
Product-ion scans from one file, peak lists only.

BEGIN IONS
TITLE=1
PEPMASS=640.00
70.0000 6
71.0000 5
72.0000 9
73.0000 100
74.0000 18
75.0000 40
76.0000 10
77.0000 17
78.0000 5
79.0000 5
84.0000 4
85.0000 4
86.0000 5
91.0000 4
95.0000 4
100.0000 23
101.0000 8
116.0000 10
117.0000 5
129.0000 8
147.0000 16
148.0000 11
149.0000 6
158.0000 4
217.0000 5
239.0000 8
254.0000 6
255.0000 4
END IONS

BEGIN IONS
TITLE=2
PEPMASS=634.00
73.0000 100
74.0000 4
75.0000 8
77.0000 4
89.0000 6
99.0000 4
101.0000 6
113.0000 4
115.0000 5
117.0000 4
129.0000 8
133.0000 3
140.0000 3
143.0000 21
144.0000 3
153.0000 5
174.0000 4
181.0000 3
196.0000 21
211.0000 6
215.0000 15
216.0000 3
217.0000 32
218.0000 6
226.0000 4
230.0000 6
END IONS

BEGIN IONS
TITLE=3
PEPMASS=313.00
70.0000 3
72.0000 8
73.0000 100
74.0000 15
75.0000 52
76.0000 5
77.0000 4
89.0000 4
97.0000 6
100.0000 8
101.0000 4
103.0000 9
116.0000 5
117.0000 4
128.0000 4
129.0000 14
133.0000 6
144.0000 8
147.0000 41
148.0000 9
149.0000 6
158.0000 7
203.0000 4
261.0000 5
END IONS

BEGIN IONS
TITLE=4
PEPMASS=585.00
70.0000 3
72.0000 4
73.0000 100
74.0000 12
75.0000 15
82.0000 7
86.0000 35
87.0000 6
88.0000 4
89.0000 6
100.0000 18
101.0000 4
102.0000 15
103.0000 3
104.0000 22
113.0000 4
116.0000 5
117.0000 3
130.0000 11
131.0000 8
147.0000 4
154.0000 27
155.0000 6
156.0000 9
174.0000 42
175.0000 8
END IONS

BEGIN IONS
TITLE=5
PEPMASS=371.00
73.0000 100
74.0000 9
75.0000 17
89.0000 4
101.0000 7
103.0000 76
104.0000 7
105.0000 4
117.0000 9
129.0000 11
130.0000 9
131.0000 10
132.0000 4
133.0000 11
147.0000 31
148.0000 11
149.0000 4
219.0000 12
220.0000 4
END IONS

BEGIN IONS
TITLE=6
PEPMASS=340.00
73.0000 100
74.0000 10
75.0000 11
86.0000 4
100.0000 27
101.0000 3
133.0000 4
147.0000 17
162.0000 24
163.0000 4
174.0000 6
218.0000 29
219.0000 5
248.0000 3
END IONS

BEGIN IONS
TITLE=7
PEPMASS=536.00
70.0000 6
73.0000 100
74.0000 12
75.0000 45
76.0000 4
77.0000 3
100.0000 6
116.0000 15
117.0000 19
130.0000 22
131.0000 4
133.0000 4
144.0000 3
147.0000 11
160.0000 31
161.0000 4
245.0000 3
END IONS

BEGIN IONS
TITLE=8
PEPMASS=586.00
70.0000 4
73.0000 100
74.0000 8
75.0000 38
76.0000 5
77.0000 13
86.0000 4
100.0000 5
101.0000 6
110.0000 11
116.0000 11
117.0000 10
130.0000 12
131.0000 4
133.0000 4
134.0000 8
143.0000 4
147.0000 18
160.0000 16
174.0000 4
184.0000 7
217.0000 5
228.0000 18
END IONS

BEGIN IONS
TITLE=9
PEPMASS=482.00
73.0000 100
74.0000 9
75.0000 14
89.0000 7
117.0000 14
131.0000 4
133.0000 4
147.0000 16
201.0000 7
205.0000 4
END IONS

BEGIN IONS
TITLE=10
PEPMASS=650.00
79.0000 8
86.0000 47
87.0000 4
94.0000 6
95.0000 5
100.0000 18
103.0000 10
107.0000 4
121.0000 6
130.0000 11
131.0000 4
133.0000 7
146.0000 4
151.0000 16
152.0000 4
155.0000 18
174.0000 100
175.0000 15
176.0000 5
185.0000 12
197.0000 5
243.0000 9
248.0000 17
249.0000 4
255.0000 4
257.0000 53
258.0000 14
259.0000 5
END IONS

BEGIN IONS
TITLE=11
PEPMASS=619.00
73.0000 100
74.0000 9
75.0000 15
79.0000 3
82.0000 11
83.0000 17
85.0000 5
101.0000 3
115.0000 5
133.0000 5
147.0000 6
157.0000 3
243.0000 37
244.0000 8
245.0000 4
258.0000 4
END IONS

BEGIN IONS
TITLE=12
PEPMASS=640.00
73.0000 82
74.0000 5
75.0000 20
76.0000 4
79.0000 9
81.0000 7
87.0000 8
88.0000 5
93.0000 3
109.0000 3
128.0000 4
131.0000 5
133.0000 5
141.0000 3
147.0000 43
148.0000 4
155.0000 4
156.0000 4
167.0000 9
169.0000 5
171.0000 4
184.0000 3
205.0000 6
255.0000 4
257.0000 100
258.0000 23
259.0000 8
272.0000 7
END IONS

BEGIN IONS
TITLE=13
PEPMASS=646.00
70.0000 4
71.0000 8
72.0000 5
73.0000 100
74.0000 4
75.0000 18
77.0000 5
79.0000 5
84.0000 7
85.0000 5
86.0000 6
100.0000 10
101.0000 6
102.0000 7
103.0000 33
117.0000 5
128.0000 41
129.0000 4
130.0000 6
131.0000 6
133.0000 12
147.0000 21
149.0000 3
174.0000 6
202.0000 4
218.0000 53
219.0000 12
220.0000 4
END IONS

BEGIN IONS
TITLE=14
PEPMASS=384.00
73.0000 39
74.0000 4
75.0000 10
86.0000 23
100.0000 15
101.0000 3
116.0000 6
129.0000 9
130.0000 8
131.0000 6
133.0000 4
147.0000 16
174.0000 100
175.0000 17
176.0000 7
200.0000 7
318.0000 4
END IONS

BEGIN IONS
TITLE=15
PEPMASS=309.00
73.0000 100
74.0000 9
75.0000 10
133.0000 4
147.0000 3
243.0000 44
244.0000 10
245.0000 4
258.0000 3
END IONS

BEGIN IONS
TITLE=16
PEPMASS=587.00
70.0000 7
71.0000 5
72.0000 3
73.0000 86
74.0000 10
75.0000 4
79.0000 3
82.0000 5
85.0000 4
86.0000 56
87.0000 5
89.0000 7
100.0000 30
101.0000 4
102.0000 7
112.0000 3
113.0000 4
114.0000 4
115.0000 3
128.0000 5
130.0000 9
154.0000 8
155.0000 8
156.0000 13
174.0000 100
175.0000 17
176.0000 7
227.0000 4
END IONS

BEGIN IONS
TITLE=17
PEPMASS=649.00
70.0000 9
71.0000 9
72.0000 4
73.0000 100
74.0000 11
75.0000 59
76.0000 4
77.0000 5
81.0000 5
82.0000 6
85.0000 6
89.0000 4
96.0000 6
103.0000 9
116.0000 4
117.0000 41
129.0000 14
131.0000 11
132.0000 12
133.0000 10
145.0000 5
147.0000 19
172.0000 5
173.0000 4
174.0000 4
229.0000 12
243.0000 5
248.0000 5
END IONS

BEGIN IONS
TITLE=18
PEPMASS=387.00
72.0000 5
73.0000 100
75.0000 7
76.0000 4
79.0000 3
86.0000 10
100.0000 15
103.0000 10
117.0000 4
131.0000 6
133.0000 10
147.0000 33
148.0000 7
156.0000 5
174.0000 7
218.0000 12
235.0000 12
320.0000 4
END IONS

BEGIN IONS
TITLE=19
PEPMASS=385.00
70.0000 66
71.0000 4
72.0000 5
73.0000 100
74.0000 10
75.0000 14
100.0000 20
117.0000 4
131.0000 5
133.0000 9
147.0000 32
148.0000 5
149.0000 3
174.0000 4
232.0000 24
233.0000 5
END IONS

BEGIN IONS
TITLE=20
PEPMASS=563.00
70.0000 8
71.0000 8
73.0000 100
74.0000 11
75.0000 13
85.0000 6
99.0000 3
100.0000 6
111.0000 3
133.0000 4
147.0000 12
255.0000 36
256.0000 8
270.0000 4
END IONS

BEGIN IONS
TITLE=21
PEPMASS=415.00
73.0000 100
74.0000 8
75.0000 9
82.0000 5
84.0000 6
89.0000 17
100.0000 3
101.0000 3
103.0000 26
105.0000 5
114.0000 3
117.0000 9
128.0000 3
133.0000 8
147.0000 13
172.0000 7
173.0000 10
191.0000 3
262.0000 4
END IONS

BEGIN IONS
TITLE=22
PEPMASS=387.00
73.0000 100
74.0000 9
75.0000 13
101.0000 12
117.0000 9
131.0000 7
133.0000 28
134.0000 4
143.0000 4
147.0000 95
148.0000 15
149.0000 10
171.0000 5
175.0000 11
177.0000 4
189.0000 13
190.0000 10
191.0000 10
217.0000 6
233.0000 24
234.0000 5
245.0000 16
246.0000 3
263.0000 4
265.0000 5
307.0000 5
335.0000 6
END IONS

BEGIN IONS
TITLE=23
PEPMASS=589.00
70.0000 22
71.0000 55
72.0000 18
73.0000 35
74.0000 6
75.0000 53
77.0000 6
78.0000 3
79.0000 12
84.0000 4
85.0000 21
86.0000 5
98.0000 3
100.0000 100
101.0000 8
102.0000 3
115.0000 73
116.0000 19
128.0000 44
129.0000 5
131.0000 6
158.0000 6
201.0000 4
243.0000 28
244.0000 6
END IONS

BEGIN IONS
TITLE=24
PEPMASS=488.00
73.0000 100
102.0000 6
130.0000 3
131.0000 4
133.0000 6
143.0000 5
147.0000 33
148.0000 5
149.0000 4
189.0000 11
219.0000 7
221.0000 3
292.0000 9
END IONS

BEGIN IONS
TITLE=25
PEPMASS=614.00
70.0000 7
71.0000 52
72.0000 4
73.0000 100
74.0000 8
75.0000 40
79.0000 12
85.0000 28
86.0000 11
97.0000 4
100.0000 4
101.0000 10
117.0000 4
127.0000 4
129.0000 6
133.0000 10
147.0000 22
149.0000 3
188.0000 3
217.0000 62
218.0000 14
219.0000 6
232.0000 11
233.0000 4
348.0000 3
END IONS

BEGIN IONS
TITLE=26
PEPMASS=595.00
70.0000 13
71.0000 30
73.0000 100
74.0000 8
75.0000 76
76.0000 4
77.0000 5
78.0000 4
79.0000 14
85.0000 15
86.0000 14
87.0000 4
99.0000 3
101.0000 15
102.0000 9
115.0000 5
116.0000 9
117.0000 18
129.0000 7
130.0000 5
131.0000 7
132.0000 4
142.0000 13
143.0000 8
146.0000 5
174.0000 34
175.0000 5
185.0000 8
END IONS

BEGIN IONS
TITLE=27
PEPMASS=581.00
73.0000 42
74.0000 5
75.0000 100
76.0000 6
77.0000 9
79.0000 10
111.0000 32
129.0000 8
133.0000 4
141.0000 5
147.0000 19
149.0000 4
159.0000 4
172.0000 7
185.0000 6
275.0000 4
END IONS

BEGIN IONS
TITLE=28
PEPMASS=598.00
73.0000 65
74.0000 9
75.0000 26
79.0000 3
83.0000 7
95.0000 5
100.0000 8
105.0000 5
114.0000 5
128.0000 94
129.0000 10
130.0000 4
132.0000 4
147.0000 12
153.0000 5
160.0000 4
176.0000 100
177.0000 13
178.0000 8
188.0000 3
197.0000 4
202.0000 5
219.0000 8
221.0000 4
250.0000 5
293.0000 5
END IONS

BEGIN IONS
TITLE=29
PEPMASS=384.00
70.0000 4
73.0000 100
74.0000 11
75.0000 21
84.0000 10
99.0000 10
100.0000 25
117.0000 6
133.0000 5
147.0000 12
188.0000 3
202.0000 4
218.0000 7
232.0000 32
233.0000 7
END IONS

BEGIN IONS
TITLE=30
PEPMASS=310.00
72.0000 4
73.0000 100
74.0000 8
75.0000 10
85.0000 3
103.0000 28
113.0000 4
117.0000 3
133.0000 8
147.0000 45
148.0000 7
149.0000 8
156.0000 4
157.0000 3
201.0000 5
215.0000 4
244.0000 24
245.0000 5
END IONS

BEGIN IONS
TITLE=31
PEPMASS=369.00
73.0000 100
74.0000 9
75.0000 14
86.0000 5
100.0000 3
102.0000 5
103.0000 6
117.0000 9
130.0000 5
131.0000 4
133.0000 6
147.0000 30
148.0000 5
156.0000 6
205.0000 4
217.0000 4
220.0000 5
221.0000 4
292.0000 6
END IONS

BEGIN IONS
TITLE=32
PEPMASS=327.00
72.0000 4
73.0000 49
74.0000 7
75.0000 56
76.0000 5
77.0000 6
84.0000 100
85.0000 5
116.0000 3
140.0000 4
147.0000 10
156.0000 14
158.0000 16
174.0000 30
175.0000 4
186.0000 6
230.0000 3
END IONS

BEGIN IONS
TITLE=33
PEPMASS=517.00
73.0000 100
74.0000 8
75.0000 7
100.0000 31
114.0000 16
115.0000 8
116.0000 5
130.0000 4
131.0000 7
132.0000 7
133.0000 5
141.0000 4
147.0000 59
148.0000 4
149.0000 5
172.0000 12
188.0000 100
189.0000 20
190.0000 9
202.0000 5
204.0000 8
213.0000 4
215.0000 4
216.0000 42
217.0000 8
218.0000 10
231.0000 17
303.0000 10
END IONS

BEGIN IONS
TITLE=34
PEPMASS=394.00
73.0000 100
74.0000 9
75.0000 14
84.0000 6
89.0000 7
93.0000 4
98.0000 4
103.0000 7
114.0000 6
133.0000 12
147.0000 5
156.0000 4
174.0000 3
211.0000 4
239.0000 30
240.0000 6
342.0000 7
END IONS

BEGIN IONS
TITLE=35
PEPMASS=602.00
70.0000 13
73.0000 100
74.0000 7
75.0000 6
77.0000 7
91.0000 10
105.0000 4
107.0000 4
112.0000 7
115.0000 5
129.0000 5
175.0000 8
191.0000 3
245.0000 4
254.0000 13
263.0000 71
264.0000 19
265.0000 4
278.0000 9
284.0000 5
END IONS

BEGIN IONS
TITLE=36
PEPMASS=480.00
70.0000 12
71.0000 23
72.0000 4
73.0000 100
74.0000 8
75.0000 25
79.0000 7
83.0000 4
84.0000 5
85.0000 12
99.0000 3
103.0000 8
112.0000 3
115.0000 4
117.0000 26
129.0000 17
131.0000 10
133.0000 7
143.0000 3
147.0000 18
148.0000 3
156.0000 3
217.0000 4
218.0000 4
219.0000 26
220.0000 5
END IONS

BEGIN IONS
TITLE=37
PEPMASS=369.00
73.0000 100
74.0000 8
75.0000 8
102.0000 6
103.0000 9
117.0000 11
130.0000 6
131.0000 4
133.0000 6
147.0000 31
148.0000 5
149.0000 3
205.0000 6
217.0000 6
220.0000 8
292.0000 8
END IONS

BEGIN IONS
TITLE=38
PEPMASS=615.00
70.0000 13
71.0000 59
73.0000 7
75.0000 100
76.0000 10
77.0000 6
82.0000 6
83.0000 24
84.0000 5
85.0000 36
87.0000 4
89.0000 18
91.0000 7
96.0000 5
97.0000 23
99.0000 12
101.0000 13
103.0000 25
111.0000 11
113.0000 9
115.0000 5
116.0000 4
125.0000 4
127.0000 4
146.0000 6
217.0000 3
243.0000 39
244.0000 10
END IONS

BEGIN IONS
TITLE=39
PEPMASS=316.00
73.0000 25
74.0000 41
75.0000 37
84.0000 7
93.0000 9
105.0000 54
109.0000 49
110.0000 17
111.0000 18
125.0000 6
131.0000 30
145.0000 59
147.0000 38
149.0000 6
167.0000 24
169.0000 10
173.0000 100
174.0000 8
175.0000 68
177.0000 13
203.0000 23
205.0000 16
247.0000 77
248.0000 12
249.0000 52
250.0000 8
251.0000 10
262.0000 5
END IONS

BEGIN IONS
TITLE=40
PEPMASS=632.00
70.0000 4
71.0000 23
73.0000 100
74.0000 13
75.0000 15
79.0000 4
82.0000 5
85.0000 12
102.0000 5
113.0000 4
117.0000 32
118.0000 5
129.0000 12
130.0000 5
131.0000 5
133.0000 8
141.0000 5
143.0000 4
145.0000 4
147.0000 21
148.0000 4
173.0000 7
176.0000 4
219.0000 9
220.0000 6
292.0000 14
293.0000 4
305.0000 4
END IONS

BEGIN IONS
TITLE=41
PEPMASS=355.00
72.0000 4
73.0000 100
74.0000 11
75.0000 43
76.0000 3
82.0000 3
84.0000 4
89.0000 12
112.0000 5
147.0000 19
148.0000 3
156.0000 10
170.0000 4
186.0000 4
198.0000 11
END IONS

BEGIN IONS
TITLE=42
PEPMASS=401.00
72.0000 7
73.0000 100
74.0000 10
75.0000 28
85.0000 15
101.0000 3
115.0000 3
116.0000 6
117.0000 4
129.0000 55
130.0000 7
131.0000 7
133.0000 11
147.0000 30
148.0000 5
149.0000 11
157.0000 13
203.0000 11
204.0000 3
231.0000 5
247.0000 17
248.0000 4
END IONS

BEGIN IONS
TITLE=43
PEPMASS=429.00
73.0000 100
74.0000 9
75.0000 3
100.0000 12
114.0000 43
115.0000 5
133.0000 5
147.0000 17
148.0000 3
158.0000 3
172.0000 4
188.0000 3
191.0000 5
223.0000 3
267.0000 4
276.0000 6
290.0000 6
END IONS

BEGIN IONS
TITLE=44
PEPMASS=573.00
73.0000 100
74.0000 8
75.0000 9
89.0000 7
100.0000 3
103.0000 60
104.0000 5
117.0000 5
129.0000 6
133.0000 6
147.0000 19
160.0000 4
189.0000 7
217.0000 27
218.0000 5
307.0000 9
END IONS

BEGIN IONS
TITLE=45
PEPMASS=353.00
72.0000 10
73.0000 100
74.0000 10
75.0000 20
99.0000 4
133.0000 3
142.0000 50
143.0000 8
147.0000 14
186.0000 36
187.0000 5
216.0000 9
217.0000 4
288.0000 3
END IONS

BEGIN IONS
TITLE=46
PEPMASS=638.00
71.0000 12
73.0000 100
74.0000 10
75.0000 4
84.0000 4
85.0000 6
86.0000 4
89.0000 13
102.0000 5
103.0000 8
117.0000 6
129.0000 12
131.0000 3
133.0000 7
143.0000 4
147.0000 19
148.0000 3
173.0000 7
175.0000 3
205.0000 7
217.0000 67
218.0000 17
219.0000 7
247.0000 3
249.0000 5
END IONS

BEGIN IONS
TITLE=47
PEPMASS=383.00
71.0000 4
73.0000 100
74.0000 8
75.0000 9
103.0000 7
116.0000 6
117.0000 28
133.0000 7
147.0000 37
148.0000 6
149.0000 5
205.0000 10
234.0000 6
306.0000 7
END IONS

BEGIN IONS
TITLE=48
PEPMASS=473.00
73.0000 100
74.0000 9
97.0000 6
102.0000 5
117.0000 35
118.0000 3
129.0000 15
130.0000 5
131.0000 10
133.0000 3
143.0000 6
147.0000 8
217.0000 11
219.0000 10
220.0000 3
292.0000 13
293.0000 4
305.0000 5
END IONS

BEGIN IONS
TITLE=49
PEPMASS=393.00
70.0000 7
71.0000 5
72.0000 9
73.0000 100
74.0000 20
75.0000 83
76.0000 8
77.0000 6
84.0000 3
100.0000 10
115.0000 4
116.0000 20
118.0000 3
128.0000 5
130.0000 8
131.0000 6
133.0000 4
143.0000 4
147.0000 16
149.0000 3
159.0000 29
160.0000 4
244.0000 3
END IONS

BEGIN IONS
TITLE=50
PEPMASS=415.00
72.0000 4
73.0000 100
74.0000 9
75.0000 29
83.0000 4
85.0000 4
109.0000 13
115.0000 16
117.0000 6
133.0000 7
147.0000 27
148.0000 4
149.0000 6
183.0000 4
199.0000 10
231.0000 8
247.0000 10
273.0000 5
END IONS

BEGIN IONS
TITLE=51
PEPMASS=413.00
72.0000 3
73.0000 100
74.0000 10
75.0000 27
84.0000 16
100.0000 8
128.0000 23
129.0000 5
133.0000 6
147.0000 16
149.0000 4
156.0000 13
230.0000 6
246.0000 33
247.0000 7
248.0000 3
END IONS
